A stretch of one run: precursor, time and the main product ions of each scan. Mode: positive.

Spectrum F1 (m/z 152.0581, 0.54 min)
152.0585 ... 100, 135.0280 ... 15, 124.0709 ... 10, 134.0459 ... 8, 82.0163 ... 7, 96.0837 ... 6, 150.0072 ... 6, 89.0595 ... 5

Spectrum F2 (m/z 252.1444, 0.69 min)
252.1432 ... 100, 133.0867 ... 13, 233.0510 ... 12, 190.0916 ... 11, 169.0914 ... 9, 131.0677 ... 9, 234.9569 ... 9, 135.0446 ... 8, 234.1253 ... 8, 211.9677 ... 8
207.0852 ... 7, 219.0641 ... 7, 86.1031 ... 7, 236.0989 ... 7, 123.1061 ... 6, 163.0514 ... 6, 180.0602 ... 6, 167.0815 ... 6

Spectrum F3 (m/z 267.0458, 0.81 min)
267.0445 ... 100, 209.0421 ... 14, 249.0779 ... 13, 220.8931 ... 12, 244.9031 ... 10, 133.0564 ... 10, 151.0736 ... 10, 137.0590 ... 10, 134.0478 ... 9, 140.0670 ... 9
265.0594 ... 9, 124.0721 ... 9, 101.0568 ... 8, 165.0124 ... 8, 183.0841 ... 8, 224.1029 ... 8, 265.1934 ... 8, 210.0445 ... 7

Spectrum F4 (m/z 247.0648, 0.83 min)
247.0686 ... 100, 245.0639 ... 96, 230.0490 ... 13, 141.1041 ... 8, 229.1171 ... 8, 100.0771 ... 7, 225.8764 ... 7, 170.0092 ... 7, 189.0621 ... 7, 207.0508 ... 7
98.0195 ... 6, 149.0437 ... 6, 130.9610 ... 6, 231.0560 ... 6, 132.0710 ... 6, 187.1019 ... 5, 202.1194 ... 5, 166.0863 ... 5

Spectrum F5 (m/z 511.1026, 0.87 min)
245.0669 ... 100, 511.0982 ... 22, 289.0309 ... 15, 508.0720 ... 12, 369.0893 ... 10, 241.0394 ... 10, 350.0893 ... 10, 287.0685 ... 9, 326.0104 ... 9, 412.0337 ... 8
435.0434 ... 8, 490.1749 ... 8, 508.9003 ... 8, 137.0441 ... 8, 407.0453 ... 8, 428.1771 ... 8, 449.2936 ... 8, 152.0724 ... 7

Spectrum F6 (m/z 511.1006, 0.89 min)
245.0621 ... 100, 289.0268 ... 34, 511.0991 ... 15, 508.2611 ... 15, 493.2100 ... 11, 253.0468 ... 10, 315.1879 ... 10, 108.0475 ... 9, 171.1122 ... 9, 263.9767 ... 8
170.9702 ... 8, 178.0918 ... 8, 278.1239 ... 8, 344.2054 ... 8, 184.0866 ... 7, 290.0363 ... 7, 364.0522 ... 7, 264.9857 ... 7

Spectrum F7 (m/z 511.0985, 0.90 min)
245.0642 ... 100, 289.0262 ... 23, 397.1669 ... 8, 346.1039 ... 8, 428.1821 ... 8, 508.9742 ... 8, 247.0682 ... 7, 509.2220 ... 7, 267.0469 ... 7, 227.0612 ... 7
290.0025 ... 7, 462.1945 ... 7, 476.1292 ... 7, 190.0965 ... 6, 352.0400 ... 6, 493.1783 ... 6, 379.1213 ... 6, 482.9777 ... 6

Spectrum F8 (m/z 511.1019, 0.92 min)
245.0635 ... 100, 289.0265 ... 35, 247.0692 ... 10, 509.2124 ... 9, 216.9989 ... 8, 449.2459 ... 8, 508.1605 ... 7, 338.1412 ... 6, 364.0799 ... 6, 489.9094 ... 6
246.0644 ... 5, 298.1386 ... 5, 225.0551 ... 5, 259.0651 ... 5, 279.1093 ... 5, 431.1757 ... 5, 199.1444 ... 5, 267.0449 ... 5

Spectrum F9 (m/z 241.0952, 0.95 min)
177.0755 ... 100, 103.0383 ... 87, 223.0811 ... 37, 121.0511 ... 21, 178.0741 ... 14, 241.0941 ... 13, 165.0789 ... 11, 182.0406 ... 7, 147.0621 ... 7, 91.0698 ... 4

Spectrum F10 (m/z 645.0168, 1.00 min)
645.0212 ... 100, 351.0667 ... 47, 597.0825 ... 45, 187.1234 ... 40, 525.6485 ... 36, 363.0773 ... 35, 401.9931 ... 35, 350.0010 ... 31, 464.9496 ... 30, 576.0386 ... 30
588.6375 ... 30, 631.2000 ... 30, 357.1099 ... 29, 395.1178 ... 29, 144.0785 ... 27, 246.0626 ... 27, 288.0388 ... 27, 557.1558 ... 27

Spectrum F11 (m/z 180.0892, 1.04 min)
180.0880 ... 100, 157.0869 ... 10, 84.9583 ... 7, 159.9703 ... 6, 131.9676 ... 5, 152.0811 ... 5

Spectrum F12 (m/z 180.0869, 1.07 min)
180.0884 ... 100, 122.0993 ... 8, 153.0757 ... 8, 97.0311 ... 8, 129.9768 ... 8, 135.0818 ... 7, 147.9562 ... 7, 133.0648 ... 7, 97.9674 ... 6, 178.0656 ... 6
157.9719 ... 5

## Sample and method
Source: Homo sapiens
Acquired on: maXis
Study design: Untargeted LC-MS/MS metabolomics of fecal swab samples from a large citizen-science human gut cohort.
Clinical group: unhealthy (not otherwise specified)
Material: feces
Extract: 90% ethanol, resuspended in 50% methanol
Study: AmericanGut3K dataset
